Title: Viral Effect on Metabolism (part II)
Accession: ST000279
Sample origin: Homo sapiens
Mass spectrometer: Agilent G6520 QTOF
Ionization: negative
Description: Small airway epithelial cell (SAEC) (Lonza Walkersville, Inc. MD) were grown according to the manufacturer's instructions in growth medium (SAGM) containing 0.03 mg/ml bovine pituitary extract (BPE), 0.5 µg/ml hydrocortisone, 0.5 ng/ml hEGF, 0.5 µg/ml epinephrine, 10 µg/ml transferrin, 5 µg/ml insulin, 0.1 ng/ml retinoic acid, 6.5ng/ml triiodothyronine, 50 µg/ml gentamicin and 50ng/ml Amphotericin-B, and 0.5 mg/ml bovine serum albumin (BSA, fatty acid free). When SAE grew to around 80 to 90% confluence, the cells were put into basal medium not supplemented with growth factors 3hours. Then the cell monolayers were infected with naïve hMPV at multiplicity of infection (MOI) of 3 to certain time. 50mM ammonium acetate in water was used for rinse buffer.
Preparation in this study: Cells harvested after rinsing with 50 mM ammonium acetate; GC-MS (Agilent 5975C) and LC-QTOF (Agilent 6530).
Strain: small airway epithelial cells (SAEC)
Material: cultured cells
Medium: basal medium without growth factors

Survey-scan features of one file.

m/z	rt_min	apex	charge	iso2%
195.040	34.17	1.1e3	-	-
262.074	34.22	2.1e3	-	-
397.139	34.22	1.3e3	-	-
447.277	34.22	1.3e3	-	-
263.043	34.23	2.6e3	-	-
248.052	34.25	1.8e3	-	-
257.045	34.25	1.4e3	-	-
261.127	34.27	1.1e3	-	-
119.137	34.28	1.2e3	-	-
234.051	34.32	1.5e3	-	-
237.090	34.32	1.2e3	-	-
291.101	34.35	1.7e3	-	-
276.049	34.35	1.4e3	-	-
195.045	34.42	1.2e3	-	-
233.152	34.42	1.1e3	-	-
365.256	34.45	1.1e3	-	-
263.100	34.47	1.1e3	-	-
248.053	34.53	2.0e3	-	-
244.986	34.53	1.2e3	-	-
344.991	34.57	1.5e3	-	-
365.264	34.57	1.3e3	-	-
287.098	34.57	1.2e3	-	-
352.090	34.58	1.2e3	-	-
237.091	34.60	1.4e3	-	-
194.058	34.60	1.2e3	-	-
265.031	34.65	1.4e3	-	-
269.247	34.67	1.3e3	-	-
248.050	34.70	2.1e3	-	-
117.000	34.72	1.1e3	-	-
210.923	34.80	1.4e3	-	-
352.084	34.82	1.2e3	-	-
289.074	34.85	1.3e3	-	-
263.102	34.87	1.3e3	-	-
